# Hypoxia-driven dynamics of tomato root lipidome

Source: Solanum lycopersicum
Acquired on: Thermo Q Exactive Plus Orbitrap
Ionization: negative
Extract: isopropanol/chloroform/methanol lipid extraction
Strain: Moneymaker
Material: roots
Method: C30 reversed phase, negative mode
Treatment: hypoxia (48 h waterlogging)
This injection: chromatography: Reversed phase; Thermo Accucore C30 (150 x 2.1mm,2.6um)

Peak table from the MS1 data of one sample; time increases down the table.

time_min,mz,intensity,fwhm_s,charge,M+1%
9.53,842.5548,6.7e4,22,-,-
9.53,144.9154,6.1e4,19,-,-
9.53,152.0342,5.8e4,88,-,-
9.56,697.4898,1.8e5,13,1,48
9.56,158.8921,6.0e4,55,-,-
9.58,113.0230,2.2e5,45,-,-
9.58,341.3063,1.1e5,13,-,-
9.58,115.9601,1.0e5,33,-,-
9.58,115.9151,9.7e4,28,-,-
9.58,144.9789,7.1e4,36,-,-
9.61,113.9875,5.1e5,33,-,-
9.64,607.4219,1.9e5,11,1,41
9.64,144.9281,7.0e4,21,-,-
9.66,158.9810,9.6e4,24,-,-
9.69,159.0411,6.4e4,10,-,-
9.69,158.9898,5.7e4,19,-,-
9.72,765.4714,1.1e5,8,1,36
9.75,112.9977,6.8e4,22,-,-
9.77,803.1971,2.1e5,9,1,55
9.77,112.9881,1.5e5,54,-,-
9.80,728.4878,8.1e4,8,-,-
9.80,655.4792,5.2e4,10,1,37
9.82,117.9177,4.8e5,41,-,-
9.82,100.9245,4.4e5,38,-,-
9.82,407.1688,8.9e4,27,-,-
9.85,683.4743,3.6e5,7,1,39
9.85,619.4216,3.5e5,15,1,40
9.85,113.0235,1.9e5,12,-,-
9.88,159.0392,8.9e4,17,-,-
9.90,796.5137,4.7e5,17,1,47
9.90,144.9282,6.4e4,14,-,-
9.92,829.4876,1.2e5,14,1,57
9.92,158.9683,1.1e5,27,-,-
9.92,115.9151,1.0e5,30,-,-
9.92,204.8820,6.7e4,19,-,-
9.95,145.0495,3.4e5,243,-,-
9.95,158.8921,6.5e4,18,-,-
9.95,116.9315,6.1e4,33,-,-
9.97,100.9245,4.0e5,15,-,-
9.97,158.9814,1.1e5,27,-,-
9.97,115.8796,1.0e5,15,-,-
9.97,148.9379,9.5e4,105,-,-
9.97,417.8760,7.1e4,11,-,-
9.97,239.0595,6.8e4,18,-,-
9.97,144.8665,6.1e4,15,-,-
9.97,955.5636,6.1e4,15,1,44
10.00,114.9327,5.4e5,69,-,-
10.00,158.9690,1.0e5,10,-,-
10.00,604.4621,9.6e4,12,1,39
10.00,116.9238,8.1e4,14,-,-
10.00,144.9162,7.4e4,11,-,-
10.00,116.8869,5.9e4,15,-,-
10.03,590.4464,1.3e5,11,1,38
10.03,158.9681,1.2e5,19,-,-
10.03,115.9155,1.2e5,22,-,-
10.03,115.8781,9.2e4,13,-,-
10.03,711.5058,5.8e4,14,-,-
10.03,203.8831,5.7e4,18,-,-
10.05,633.4374,1.7e5,11,1,34
10.05,332.8269,7.7e4,11,-,-
10.05,206.8827,7.4e4,23,-,-
10.05,161.8930,7.0e4,63,-,-
10.05,583.1364,5.5e4,8,-,-
10.08,112.9459,1.6e5,17,-,-
10.11,638.4403,3.2e5,14,1,37
10.11,112.9807,1.5e5,46,-,-
10.11,597.1886,1.4e5,18,1,47
10.11,127.0388,9.2e4,57,-,-
10.11,551.1987,7.4e4,15,1,40
10.13,237.0803,5.6e4,31,-,-
10.18,730.5113,6.5e4,18,1,52
10.20,839.4983,4.4e5,16,1,50
10.20,669.4949,7.7e4,13,1,48
10.23,762.5081,7.5e4,5,-,-
10.24,697.4897,3.6e5,15,1,45
10.24,817.4877,2.6e5,8,1,50
10.24,708.4613,2.0e5,16,1,51
10.28,728.5323,6.6e4,11,1,54
10.28,437.2057,5.9e4,43,1,27
10.30,109.0663,2.0e5,15,-,-
10.30,158.9812,9.4e4,18,-,-
10.32,109.1779,1.1e5,15,-,-
10.32,158.9091,8.2e4,29,-,-
10.32,608.3936,6.7e4,16,-,-
10.35,691.4346,2.3e5,35,1,49
10.41,117.9177,4.2e5,13,-,-
10.41,113.0226,1.5e5,11,-,-
10.41,184.8890,1.3e5,11,-,-
10.41,838.4330,9.7e4,8,1,49
10.41,330.8570,7.9e4,50,-,-
10.43,200.8582,5.6e5,50,-,-
10.43,222.8777,4.9e5,24,-,-
10.43,220.8770,3.3e5,13,-,-
10.43,219.8782,3.1e5,16,-,-
10.43,216.8791,2.9e5,14,-,-
10.43,136.8904,2.1e5,50,-,-
10.43,221.8783,1.9e5,14,-,-
10.43,224.8798,1.9e5,22,-,-
10.43,218.8774,1.8e5,18,-,-
10.43,336.8557,1.5e5,50,-,-
10.43,333.8560,1.4e5,10,-,-
10.43,187.8880,1.3e5,22,-,-
10.43,188.8870,1.1e5,21,-,-
10.43,334.8547,9.8e4,48,-,-
10.43,780.4822,9.3e4,10,1,31
10.43,186.8872,8.0e4,19,-,-
10.43,192.8897,7.8e4,15,-,-
10.43,135.8936,6.4e4,52,-,-
10.43,189.8882,6.4e4,33,-,-
10.43,332.8550,5.8e4,10,-,-
10.43,338.8576,5.8e4,48,-,-
10.46,621.4372,5.3e5,14,1,38
10.46,806.4979,1.5e5,16,1,41
10.46,160.8916,1.2e5,62,-,-
10.46,157.9000,8.4e4,51,-,-
10.46,335.8560,6.9e4,18,-,-
10.46,158.8920,6.4e4,10,-,-
10.49,228.9054,6.5e4,50,-,-
10.51,770.4980,3.3e5,13,1,42
10.51,146.9223,3.0e5,75,-,-
10.51,112.9449,1.5e5,28,-,-
10.51,791.4946,9.9e4,13,1,53
10.54,117.9177,4.2e5,8,-,-
10.54,574.4512,2.0e5,10,1,34
10.54,162.8924,1.6e5,61,-,-
10.54,115.9149,1.0e5,29,-,-
10.54,144.9161,5.7e4,16,-,-
10.57,133.9223,5.4e5,34,-,-
10.57,616.4616,2.9e5,10,1,44
10.57,810.5294,2.4e5,13,1,42
10.57,158.9677,1.2e5,42,-,-
10.57,116.9238,6.7e4,15,-,-
10.59,597.1889,1.6e5,44,1,38
10.59,796.5130,1.2e5,13,1,54
10.59,158.9813,1.1e5,45,-,-
10.59,128.8954,6.8e4,8,-,-
10.59,595.3980,6.1e4,10,-,-
10.62,643.1787,2.0e5,48,1,64
10.62,112.9801,1.5e5,33,-,-
10.62,401.3274,7.4e4,11,-,-
10.62,583.1364,6.5e4,44,1,47
10.62,883.4070,5.5e4,11,1,85
10.62,469.3150,5.2e4,10,-,-
10.65,789.5160,2.2e5,10,1,51
10.65,160.9344,1.1e5,42,-,-
10.65,843.5033,9.2e4,10,-,-
10.65,116.9314,6.0e4,54,-,-
10.67,784.5137,9.9e4,27,-,-
10.67,118.9314,9.7e4,55,-,-
10.67,111.0074,5.4e4,73,-,-
10.70,772.5137,3.4e5,16,1,64
10.70,619.4807,2.0e5,19,-,-
10.70,206.8827,8.5e4,42,-,-
10.70,112.9976,5.6e4,23,-,-
10.70,187.9259,5.3e4,48,-,-
10.73,113.9875,4.9e5,15,-,-
10.73,303.8985,3.2e5,50,1,21
10.73,729.4716,1.7e5,10,1,34
10.73,117.9237,1.7e5,57,-,-
10.73,341.8574,1.5e5,45,-,-
10.73,176.9124,1.4e5,6,-,-
10.73,805.4866,1.2e5,10,1,56
10.73,257.9085,1.1e5,45,-,-
10.73,144.9161,7.1e4,34,-,-
10.76,117.9177,4.9e5,19,-,-
10.76,100.9245,4.2e5,50,-,-
10.76,199.8504,3.1e5,47,-,-
10.76,259.9006,2.3e5,50,-,-
10.76,213.9102,1.4e5,52,-,-
10.76,256.9062,1.2e5,34,-,-
10.76,101.9227,1.2e5,54,-,-
10.76,159.8929,1.1e5,59,-,-
10.76,115.9152,1.1e5,42,-,-
10.76,115.9599,1.1e5,26,-,-
10.76,156.8938,1.0e5,60,-,-
10.76,260.8991,7.7e4,34,-,-
10.76,158.8921,7.4e4,39,-,-
10.76,198.8637,7.0e4,34,-,-
10.76,144.9278,6.7e4,38,-,-
10.76,116.9683,6.4e4,35,-,-
10.76,708.4611,6.2e4,21,1,50
10.78,742.5480,6.6e4,6,-,-
10.78,163.8963,5.3e4,19,-,-
10.81,210.9159,8.6e4,52,-,-
10.81,417.8759,8.4e4,40,1,39
10.81,164.8945,7.5e4,63,-,-
10.81,204.8820,7.2e4,39,-,-
10.81,842.5560,7.2e4,15,1,42
10.84,618.4775,4.8e5,19,-,-
10.84,200.8509,7.5e4,43,-,-
10.84,116.9228,6.0e4,56,-,-
10.86,778.5030,2.3e5,14,1,43
10.86,115.9405,7.0e4,52,-,-
10.86,146.9302,5.6e4,54,-,-
10.89,342.8551,2.3e5,40,-,-
10.89,824.5449,1.7e5,14,1,53
10.89,332.8266,8.1e4,27,-,-
10.89,116.8866,6.2e4,37,-,-
10.89,116.9322,5.5e4,6,-,-
10.89,629.1266,5.1e4,47,-,-
10.92,682.4456,3.2e5,16,1,44
10.92,128.9273,1.0e5,58,-,-
10.92,115.9227,1.0e5,40,-,-
10.92,112.9976,5.6e4,8,-,-
10.94,147.9201,1.9e5,137,-,-
10.94,816.5400,8.2e4,18,1,41
10.97,211.0793,2.4e5,13,1,14
10.97,722.4771,2.4e5,16,1,46
10.97,752.5232,2.2e5,8,1,35
10.97,144.9791,6.8e4,45,-,-
11.00,113.0232,2.3e5,27,-,-
11.00,112.9802,1.8e5,40,-,-
11.00,159.0396,8.9e4,26,-,-
11.02,226.9781,3.2e5,34,-,-
11.02,102.9305,1.3e5,54,-,-
11.02,793.5116,1.2e5,13,-,-
11.02,119.9230,1.1e5,40,-,-
11.02,158.9689,9.9e4,13,-,-
11.02,261.9141,7.7e4,53,-,-
11.02,112.9905,7.4e4,10,-,-
11.02,116.9237,7.0e4,16,-,-
11.02,112.9977,5.8e4,27,-,-
11.05,117.9177,5.0e5,14,-,-
11.05,717.4715,2.1e5,18,1,45
11.05,112.9885,1.5e5,19,-,-
11.05,201.8584,1.4e5,37,-,-
11.05,115.8792,1.1e5,11,-,-
11.05,957.5790,1.0e5,16,1,57
11.08,696.4610,9.2e4,18,-,-
11.08,551.1990,9.0e4,30,-,-
11.08,564.4037,7.8e4,16,-,-
11.08,183.8971,5.9e4,32,-,-
11.08,116.9688,5.4e4,10,-,-
11.10,101.9323,5.4e5,48,1,8
11.10,684.4611,3.4e5,16,1,37
11.10,744.5270,2.6e5,18,1,52
11.10,160.9173,1.9e5,54,-,-
11.10,456.2186,1.8e5,11,1,37
11.10,112.9458,1.7e5,31,-,-
11.10,113.0237,1.5e5,16,-,-
11.10,158.9815,1.2e5,13,-,-
11.10,158.9104,9.0e4,29,-,-
11.10,115.9606,8.5e4,21,-,-
11.10,159.0405,8.3e4,10,-,-
11.10,411.2208,8.1e4,10,-,-
11.10,640.4250,6.7e4,8,-,-
11.10,144.8665,6.2e4,37,-,-
11.10,193.9307,6.0e4,39,-,-
11.13,815.4987,5.5e5,16,1,50
11.13,841.5139,4.4e5,15,1,49
11.13,794.4965,1.7e5,11,1,38
11.13,526.4478,1.4e5,10,1,52
11.13,158.9685,1.2e5,45,-,-
11.13,437.2058,8.5e4,18,-,-
11.13,594.4353,8.1e4,6,1,59
11.13,144.9586,6.0e4,54,-,-
11.13,274.8959,5.6e4,34,-,-
11.13,641.4277,5.5e4,11,-,-
11.16,920.5955,5.4e5,16,1,50
11.16,652.4563,4.8e5,13,1,36
11.16,784.5131,9.5e4,14,1,29
11.16,623.4529,5.6e4,15,1,48
11.16,736.4925,5.2e4,10,-,-
11.18,776.5533,2.8e5,13,1,45
11.18,819.5018,2.4e5,7,1,46
11.18,725.5213,6.7e4,13,-,-
11.18,741.4716,5.3e4,14,-,-
11.21,788.5360,1.2e5,15,-,-
11.28,764.5308,7.1e4,6,-,-
11.30,710.4771,1.9e5,37,-,-
11.30,714.5087,1.2e5,8,1,39
11.30,973.4753,7.8e4,17,1,82
11.33,887.5142,2.7e5,14,1,50
11.34,824.4641,1.1e5,16,-,-
11.41,711.4803,8.3e4,35,-,-
11.42,877.2162,3.9e5,6,1,79
11.42,239.0595,9.9e4,9,-,-
11.42,636.4249,5.6e4,8,1,35
11.45,933.5046,2.8e5,7,1,62
11.47,113.0237,1.6e5,10,-,-
11.47,109.2904,6.9e4,7,-,-
11.49,112.9977,5.6e4,23,-,-
11.51,113.0227,1.6e5,7,-,-
11.51,789.5151,7.0e4,9,1,62
11.51,684.4613,6.3e4,7,-,-
11.53,112.9884,1.7e5,20,-,-
11.53,112.9802,1.5e5,11,-,-
11.53,739.4563,1.1e5,18,1,49
11.59,756.4828,4.9e5,10,1,44
11.59,258.9009,4.1e5,13,-,-
11.59,782.4983,2.4e5,10,1,37
11.59,200.8583,1.9e5,13,-,-
11.59,226.9781,1.4e5,11,-,-
11.59,342.8552,1.2e5,13,-,-
11.59,341.8574,1.1e5,11,-,-
11.59,199.8505,9.4e4,13,-,-
11.59,259.9008,9.1e4,13,-,-
11.59,115.8790,7.8e4,12,-,-
11.59,158.9091,7.3e4,11,-,-
11.59,551.1990,6.4e4,13,-,-
11.59,158.9802,6.0e4,16,-,-
11.59,160.9345,5.5e4,16,-,-
11.59,111.0074,5.3e4,67,-,-
11.59,256.9064,5.2e4,11,-,-
11.62,117.9178,3.7e5,28,-,-
11.62,813.5483,1.4e5,17,-,-
11.62,643.1790,1.4e5,13,1,59
11.62,303.8987,1.2e5,11,1,28
11.62,600.4679,1.2e5,10,1,36
11.62,792.5370,1.2e5,16,1,31
11.62,597.1891,1.1e5,11,1,47
11.62,437.2059,1.0e5,11,-,-
11.62,213.9104,7.1e4,19,-,-
11.62,407.1688,6.6e4,11,-,-
11.62,158.9899,6.0e4,22,-,-
11.62,765.4738,5.9e4,7,-,-
11.62,261.9142,5.5e4,14,-,-
11.62,152.0342,5.3e4,68,-,-
11.64,819.5012,4.6e5,9,1,45
11.64,740.5253,2.7e5,14,1,53
11.64,765.5165,1.6e5,13,1,48
11.64,294.1796,6.9e4,69,-,-
11.67,113.0231,1.9e5,9,-,-
11.67,714.5086,1.1e5,15,1,51
11.72,588.4672,1.4e5,16,1,41
11.72,736.4388,6.9e4,8,-,-
11.74,146.9225,2.6e5,25,1,8
11.74,791.5321,2.5e5,17,-,-
11.77,812.5456,2.3e5,17,-,-
11.77,119.1064,6.1e4,63,-,-
11.80,885.4228,1.1e5,15,1,73
11.82,836.4180,7.3e4,17,1,56
11.82,884.4230,6.8e4,15,-,-
11.82,737.4280,5.4e4,12,-,-
11.84,737.5646,5.4e4,6,-,-
11.85,112.9977,5.3e4,7,-,-
11.87,731.4873,2.1e5,31,-,-
11.90,774.5296,5.3e5,14,1,79
11.90,769.5031,4.3e5,8,1,51
11.90,383.2595,2.6e5,40,1,28
11.90,829.5134,1.2e5,15,1,60
11.90,371.2240,7.5e4,42,-,-
11.92,843.4124,7.9e4,14,-,-
11.95,740.4874,2.4e5,10,1,47
11.95,148.9380,8.4e4,69,-,-
11.95,118.9314,8.3e4,19,-,-
11.97,158.9673,1.2e5,12,-,-
11.97,762.5563,1.0e5,17,-,-
11.97,144.9587,7.2e4,33,-,-
11.97,158.9833,6.4e4,33,-,-
11.97,830.4736,5.2e4,8,-,-
11.97,777.5388,5.1e4,15,-,-
12.00,100.9245,3.0e5,43,-,-
12.00,158.9800,1.1e5,25,-,-
12.00,159.0410,8.8e4,6,-,-
12.00,115.9228,8.3e4,33,-,-
12.00,660.4619,6.2e4,15,1,38
12.00,134.9265,6.2e4,36,-,-
12.00,130.0497,5.3e4,47,-,-
12.03,160.9729,5.6e5,34,-,-
12.03,838.5612,4.6e5,12,1,48
12.03,780.5188,3.4e5,14,1,47
12.03,193.9307,6.2e4,60,-,-
12.03,112.9977,6.1e4,14,-,-
12.05,859.4709,1.4e5,18,1,70
12.05,158.9813,1.3e5,36,-,-
12.05,159.0387,1.2e5,28,-,-
12.05,754.5025,1.0e5,13,1,40
12.08,870.5258,1.8e5,18,1,64
12.08,158.9681,1.3e5,17,-,-
12.08,812.4621,6.6e4,16,1,59
12.08,790.5696,5.2e4,15,-,-
12.11,748.5142,3.9e5,16,1,40
12.11,815.4608,1.3e5,17,1,45
12.11,732.4907,1.1e5,14,-,-
12.13,145.0495,3.3e5,143,-,-
12.13,858.4681,2.5e5,18,-,-
12.13,776.5364,1.6e5,18,-,-
12.13,115.8793,9.6e4,9,-,-
12.15,160.9783,2.3e5,36,-,-
12.15,783.5995,6.8e4,12,1,57
12.18,158.9681,1.5e5,24,-,-
12.18,118.9351,1.4e5,35,1,14
12.18,158.9690,1.1e5,18,-,-
12.18,128.9273,1.1e5,33,-,-
12.18,115.9150,1.1e5,26,-,-
12.18,115.9605,9.6e4,15,-,-
12.18,483.1961,8.6e4,9,-,-
12.18,116.9689,5.5e4,28,-,-
12.20,130.9278,2.4e5,28,-,-
12.20,112.9880,1.2e5,33,-,-
12.20,437.2059,1.1e5,19,1,33
12.20,629.1270,6.4e4,16,-,-
12.20,808.5121,6.2e4,14,1,73
12.20,144.9163,5.3e4,24,-,-
12.20,146.9379,5.2e4,41,-,-
12.23,724.4929,5.0e5,10,1,38
12.23,114.9327,4.5e5,36,-,-
12.23,113.0234,2.3e5,16,-,-
12.23,131.9144,2.2e5,36,1,16
